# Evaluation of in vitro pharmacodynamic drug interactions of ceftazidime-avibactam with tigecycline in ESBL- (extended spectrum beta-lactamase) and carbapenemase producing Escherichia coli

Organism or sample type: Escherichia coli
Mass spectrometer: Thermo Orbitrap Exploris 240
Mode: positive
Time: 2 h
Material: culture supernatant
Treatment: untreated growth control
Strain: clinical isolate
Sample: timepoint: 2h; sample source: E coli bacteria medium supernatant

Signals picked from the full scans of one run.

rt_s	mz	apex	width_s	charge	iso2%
411	511.216	5.0e5	4	-	-
412	286.212	4.5e6	7	1	-
412	365.179	3.2e6	9	1	-
412	412.190	1.1e6	6	-	-
412	555.313	9.1e5	14	-	-
412	417.234	7.9e5	6	-	-
412	303.131	7.3e5	6	-	-
412	568.308	6.2e5	7	-	-
413	398.168	5.9e6	6	1	7
413	182.081	1.2e6	6	-	-
413	381.153	1.2e6	10	-	-
413	74.078	1.0e6	15	-	-
413	645.417	9.0e5	5	-	-
413	570.324	9.0e5	11	-	-
413	724.384	7.8e5	6	-	-
413	348.158	4.8e5	9	-	-
414	121.087	6.6e6	15	-	-
414	213.160	6.3e6	5	1	-
414	741.399	6.1e6	5	1	10
414	640.354	4.7e6	5	1	-
414	702.402	4.1e6	6	1	-
414	572.328	3.4e6	6	1	-
414	187.108	3.3e6	20	-	-
414	185.165	2.4e6	6	-	-
414	475.276	1.5e6	5	-	-
414	148.060	1.1e6	5	-	-
414	783.412	1.1e6	4	-	-
414	247.129	8.2e5	6	-	-
414	677.349	7.9e5	6	-	-
414	757.373	7.5e5	5	-	-
414	517.298	6.2e5	6	-	-
414	675.391	5.8e5	8	-	-
414	493.265	5.5e5	7	-	-
414	508.249	5.0e5	22	-	-
415	318.144	5.9e6	9	1	-
415	143.118	3.0e6	11	-	-
415	228.417	1.2e6	10	-	-
415	361.209	1.0e6	6	-	-
415	746.428	8.4e5	6	1	-
415	717.402	5.3e6	5	1	-
415	458.192	3.5e6	6	1	-
415	70.066	2.0e6	9	-	-
415	739.384	1.9e6	6	1	-
415	116.076	1.6e6	8	-	-
415	312.166	1.1e6	6	-	-
415	70.067	7.5e5	7	-	-
415	400.255	5.0e5	6	-	-
415	142.086	4.8e5	15	-	-
416	116.087	3.1e6	7	-	-
416	396.153	1.8e6	5	1	-
416	700.386	1.4e6	5	1	-
416	228.419	9.0e5	16	-	-
416	425.179	8.0e5	19	-	-
417	715.386	5.2e6	5	1	-
417	380.179	5.1e6	5	1	-
417	116.074	3.9e6	6	-	-
417	346.197	2.8e6	5	1	-
417	570.312	1.9e6	4	1	-
417	744.412	1.5e6	6	1	-
417	737.368	1.5e6	4	-	-
417	271.128	9.2e5	6	-	-
417	359.194	8.8e5	4	-	-
417	515.282	7.1e5	6	-	-
417	412.219	5.6e5	13	-	-
417	304.132	5.6e5	11	-	-
417	629.349	5.1e5	4	-	-
417	368.179	5.0e5	4	-	-
418	503.270	6.5e5	5	-	-
418	383.248	4.9e5	8	-	-
419	272.160	5.5e6	6	1	-
420	366.177	2.2e6	6	1	-
420	507.244	1.5e6	27	-	-
420	442.197	1.5e6	5	-	-
420	240.134	1.4e6	11	1	-
420	451.218	1.1e6	5	-	-
420	513.237	9.1e5	6	1	-
420	384.155	5.1e5	6	-	-
421	275.123	1.7e6	5	-	-
421	469.204	6.0e5	6	-	-
421	146.060	5.4e5	12	-	-
421	440.214	5.1e5	26	-	-
421	405.234	5.0e5	6	-	-
422	237.087	6.0e6	9	1	-
422	495.245	2.2e6	5	1	-
422	402.213	1.8e6	7	1	-
422	400.219	1.5e6	8	-	-
422	217.118	1.2e6	30	-	-
423	279.137	6.1e6	6	1	5
423	599.339	1.4e6	12	1	-
423	431.249	7.8e5	6	-	-
423	177.102	7.1e5	6	-	-
423	491.253	7.1e5	6	1	-
423	301.119	5.8e5	6	-	-
424	281.160	2.2e6	7	1	-
424	409.205	2.0e6	14	1	-
424	509.260	1.2e6	5	1	-
424	347.171	4.8e5	15	-	-
425	378.169	3.5e6	5	1	-
425	246.145	9.6e5	6	-	-
425	310.176	7.1e5	15	-	-
425	374.192	5.6e5	7	-	-
425	229.143	4.9e5	7	-	-
426	382.197	2.2e6	8	1	-
426	267.134	1.1e6	7	1	-
426	317.182	5.6e5	6	-	-
426	446.189	5.4e5	6	-	-
427	339.166	5.4e5	7	-	-
427	302.182	7.6e5	6	-	-
427	470.261	7.2e5	7	-	-
427	459.256	5.5e5	6	-	-
428	477.237	9.0e5	12	1	-
428	566.292	9.0e5	7	1	-
428	173.092	6.8e5	6	-	-
428	417.180	6.0e5	7	-	-
428	353.182	5.5e5	7	-	-
428	571.344	5.3e5	5	-	-
428	334.197	5.1e5	9	-	-
429	272.197	6.1e6	6	1	-
429	399.235	3.6e6	10	1	-
429	358.161	1.8e6	5	1	-
429	120.065	1.5e6	36	-	-
429	371.229	9.8e5	6	-	-
430	496.287	1.3e6	13	1	-
430	489.255	7.9e5	21	1	-
431	513.281	3.7e6	9	1	-
431	463.216	1.3e6	10	1	-
431	313.121	1.1e6	8	1	-
431	321.168	9.9e5	6	-	-
431	356.145	9.5e5	7	-	-
431	230.092	9.4e5	14	-	-
432	143.118	2.9e6	7	-	-
432	523.239	1.4e6	5	-	-
432	171.113	1.1e6	6	-	-
432	665.349	5.9e5	7	1	-
433	228.417	5.7e5	16	-	-
433	288.119	5.0e5	6	-	-
434	557.260	4.3e6	5	1	-
434	70.064	3.4e6	5	-	-
434	280.131	2.3e6	5	-	-
434	220.131	1.0e6	8	-	-
434	301.115	9.7e5	6	1	-
434	69.784	7.5e5	6	-	-
434	60.044	5.2e5	9	-	-
434	622.307	5.1e5	4	-	-
435	71.068	1.1e6	18	-	-
435	174.132	8.6e5	10	-	-
435	568.297	8.0e5	7	-	-
435	60.043	5.4e5	10	-	-
436	571.417	3.2e6	7	1	8
436	607.307	8.1e5	5	-	-
437	329.182	5.0e6	6	1	-
437	447.244	3.6e6	7	1	-
437	692.360	1.7e6	6	1	-
437	69.070	1.1e6	4	-	-
437	251.114	1.0e6	6	1	-
437	475.239	6.9e5	6	-	-
438	260.160	1.4e6	5	-	-
438	594.360	1.1e6	6	1	-
438	302.171	9.9e5	20	-	-
438	285.101	9.7e5	7	-	-
438	351.164	6.9e5	6	-	-
439	452.190	3.4e6	6	1	7
439	626.350	3.3e6	6	1	-
439	404.227	2.9e6	5	1	-
439	527.282	1.5e6	19	1	-
439	795.471	1.3e6	4	1	-
439	305.113	1.1e6	6	1	-
439	190.120	1.0e6	6	-	-
439	383.241	9.2e5	7	-	-
439	420.200	8.3e5	5	-	-
439	763.481	8.3e5	4	-	-
439	360.155	7.4e5	6	-	-
439	276.134	5.8e5	5	-	-
439	291.155	5.8e5	7	-	-
439	685.423	5.7e5	4	1	-
440	272.197	4.8e6	6	1	-
440	613.366	1.8e6	5	1	-
440	357.213	1.6e6	14	1	-
440	304.169	1.4e6	6	-	-
440	498.138	6.7e5	6	-	-
440	746.455	4.8e5	8	1	-
440	468.281	1.3e6	6	1	-
440	274.176	7.8e5	10	-	-
440	358.208	6.4e5	6	-	-
440	303.202	6.3e5	7	-	-
440	152.054	5.0e5	7	-	-
441	283.126	2.7e6	7	1	-
441	410.203	1.6e6	6	-	-
441	173.092	1.2e6	6	-	-
441	175.090	1.0e6	4	-	-
441	385.219	7.9e5	7	-	-
441	373.208	7.6e5	7	-	-
441	543.263	5.8e5	6	-	-
441	292.129	5.4e5	5	-	-
441	318.144	5.4e5	5	-	-
441	353.182	5.3e5	7	-	-
442	197.128	2.9e6	7	1	-
442	330.059	2.5e6	6	-	-
442	192.086	1.4e6	10	1	-
442	331.208	1.1e6	6	-	-
442	225.123	9.9e5	7	-	-
442	347.171	5.8e5	5	-	-
442	458.192	5.2e5	7	-	-
443	165.054	1.6e6	3	-	-
443	132.065	1.2e6	70	-	-
443	90.055	1.1e6	52	-	-
443	500.355	8.3e5	6	-	-
444	401.287	2.6e6	6	1	-
444	471.255	2.6e6	13	1	-
444	526.323	2.0e6	10	1	-
444	493.237	1.2e6	6	1	-
444	242.150	8.1e5	6	-	-
444	475.239	7.1e5	6	-	-
444	506.333	7.0e5	6	-	-
444	404.179	6.3e5	6	1	-
445	460.312	4.4e6	6	1	-
445	371.228	1.9e6	6	1	-
445	454.302	9.3e5	16	1	-
445	502.286	5.4e5	6	-	-
445	337.150	5.2e5	9	-	-
446	299.100	1.9e6	6	1	-
446	154.086	7.0e5	7	-	-
446	440.213	6.6e5	6	-	-
446	552.302	5.2e5	4	-	-
447	509.211	3.8e6	4	1	-
447	581.328	3.7e6	4	1	-
447	376.126	3.1e6	5	1	8
447	338.171	2.8e6	6	1	-
447	312.152	2.6e6	5	1	-
447	489.302	1.5e6	4	1	-
447	143.081	1.3e6	7	-	-
447	271.153	1.1e6	5	-	-
447	373.281	1.1e6	16	-	-
447	565.237	9.3e5	5	-	-
447	438.174	7.8e5	5	-	-
447	425.179	7.3e5	4	-	-
447	396.164	5.3e5	4	-	-
447	498.268	4.8e5	4	-	-
448	183.113	6.2e6	6	1	-
448	201.123	5.4e6	7	1	-
448	452.190	3.8e6	6	1	10
448	404.169	9.4e5	5	1	-
448	291.074	8.1e5	5	-	-
448	285.101	7.5e5	7	-	-
448	275.139	6.6e5	5	-	-
448	221.138	6.2e5	6	-	-
448	293.162	5.1e5	5	-	-
449	513.172	4.5e6	3	-	-
449	622.164	4.1e6	3	1	-
449	366.082	3.0e6	4	-	-
449	74.060	1.5e6	6	-	-
449	483.161	9.3e5	3	-	-
449	219.141	6.3e5	5	-	-
449	585.111	5.8e5	4	-	-
449	383.100	5.0e5	6	-	-
449	155.118	4.9e5	6	-	-
450	323.057	2.0e6	6	1	-
450	346.197	1.8e6	6	1	-
450	521.117	1.7e6	3	-	-
450	265.035	1.4e6	4	-	-
450	490.146	1.1e6	7	-	-
451	119.049	8.8e5	12	-	-
451	514.075	8.2e5	5	1	23
451	714.190	8.1e5	5	1	28
452	188.101	1.9e6	13	-	-
452	123.044	1.4e6	10	1	-
452	147.044	1.3e6	13	1	-
452	210.064	7.4e5	5	-	-
452	171.074	5.5e5	11	-	-
452	420.153	5.1e6	6	1	6
452	259.092	1.9e6	6	1	-
452	555.132	1.5e6	4	1	-
452	333.084	1.4e6	5	1	-
452	440.166	1.1e6	5	1	-
452	433.219	1.1e6	7	1	-
452	517.177	8.9e5	5	-	-
452	284.100	6.0e5	5	-	-
452	631.044	5.1e5	4	-	-
453	335.004	4.1e6	6	1	13
453	382.137	3.0e6	6	1	8
453	372.960	1.2e6	6	1	21
453	458.108	1.1e6	6	1	-
453	593.088	8.1e5	5	-	-
453	87.044	6.9e5	3	-	-
453	297.048	6.9e5	5	-	-
453	62.060	5.9e5	8	-	-
453	477.022	5.1e5	6	-	-
455	86.060	9.8e5	6	-	-
455	612.334	7.5e5	22	-	-
455	329.029	4.9e5	7	-	-
456	435.271	5.9e6	7	1	3
456	407.265	5.1e6	8	1	4
456	281.101	4.3e6	5	1	8
456	570.324	1.7e6	5	1	-
456	239.154	1.5e6	4	-	-
456	400.201	1.3e6	4	1	-
456	445.220	1.1e6	6	1	-
456	473.227	8.9e5	5	1	-
456	439.242	6.7e5	6	-	-
456	122.924	6.2e5	7	-	-
456	379.007	5.7e5	6	-	-
456	424.207	5.1e5	9	-	-
456	608.279	4.9e5	5	1	-
457	292.117	2.6e6	4	-	-
457	164.091	9.0e5	4	-	-
457	146.081	6.1e5	4	-	-
457	254.161	6.0e5	4	-	-
458	265.035	1.6e6	5	-	-
459	338.171	5.8e5	6	-	-
460	244.213	6.8e5	6	-	-
460	313.163	6.0e5	5	-	-
461	275.207	4.4e6	23	1	-
461	233.149	4.4e6	7	1	-
461	509.211	2.8e6	4	1	-
461	404.169	1.3e6	5	1	-
461	411.236	1.0e6	7	-	-
461	521.248	6.4e5	4	-	-
461	650.290	6.3e5	8	-	-
461	225.171	5.9e5	5	-	-
461	397.221	5.6e5	3	-	-
461	376.126	5.5e5	6	-	-
461	438.174	5.2e5	5	-	-
462	289.062	3.5e6	4	1	-
462	120.081	2.5e6	45	-	-
462	592.248	8.5e5	6	1	-
462	273.088	6.9e5	5	-	-
462	144.102	5.4e5	11	-	-
462	371.229	5.1e5	7	1	-
462	226.118	4.8e5	6	-	-
463	366.213	6.6e6	9	1	2
463	420.153	2.7e6	6	1	9
463	454.302	2.0e6	12	1	-
463	328.126	2.0e6	7	1	7
463	500.355	1.3e6	7	1	-
463	427.255	1.3e6	6	1	-
463	471.256	1.0e6	7	1	-
463	74.060	8.5e5	10	-	-
463	190.053	7.6e5	5	-	-
463	233.095	7.4e5	6	-	-
463	162.112	5.0e5	9	-	-
464	571.265	2.0e6	7	1	-
464	447.244	1.7e6	6	1	-
464	555.385	1.2e6	12	1	-
464	398.203	5.1e5	8	-	-
464	364.198	4.9e5	5	-	-
465	225.098	5.3e6	7	1	-
465	290.171	4.8e6	5	1	-
465	173.128	3.5e6	7	1	-
465	201.123	2.7e6	7	1	-
465	373.208	6.3e5	7	-	-
465	589.366	5.7e5	7	1	-
466	215.127	7.3e5	6	-	-
466	155.081	6.0e5	5	-	-
466	740.392	5.8e5	11	1	-
466	116.068	5.4e5	13	-	-
466	143.081	1.5e6	7	-	-
466	300.203	1.3e6	7	1	-
466	277.085	9.5e5	6	-	-
467	272.197	2.8e6	9	1	-
467	199.108	1.3e6	7	1	-
467	173.092	9.2e5	7	-	-
467	454.265	5.5e5	8	-	-
468	554.292	1.5e6	10	1	-
468	452.190	8.7e5	7	-	-
468	259.153	8.0e5	5	-	-
468	286.176	4.8e5	6	-	-
469	246.145	1.1e6	6	1	-
469	721.386	8.0e5	14	1	-
469	129.102	7.7e5	7	-	-
469	157.097	6.1e5	6	-	-
469	436.216	5.0e5	7	-	-
470	570.324	4.0e6	8	1	16
470	359.265	2.9e6	15	1	-
470	341.182	2.8e6	5	1	-
470	303.202	9.6e5	14	-	-
471	230.150	3.2e6	6	1	-
471	424.207	7.8e5	7	1	-
471	271.153	5.8e5	6	-	-
472	222.076	9.9e5	6	1	-
472	302.171	9.3e5	6	1	-
473	412.182	7.0e5	5	-	-
474	483.292	5.5e6	9	1	4
474	719.417	1.3e6	5	1	-
474	213.160	1.2e6	6	1	-
474	398.168	8.1e5	7	1	-
474	227.655	7.7e5	19	-	-
474	778.408	7.6e5	14	1	-
474	461.260	6.7e5	6	1	-
474	185.165	5.8e5	6	-	-
474	148.097	5.3e5	6	-	-
475	546.312	1.1e6	4	1	-
475	305.134	8.9e5	8	-	-
476	143.118	7.6e5	6	-	-
477	405.213	3.9e6	13	1	4
477	320.181	8.4e5	9	-	-
477	364.197	7.6e5	7	1	-
478	598.330	9.2e5	10	1	-
478	74.060	7.2e5	8	-	-
478	378.169	5.7e5	6	-	-
478	357.213	2.6e6	20	1	-
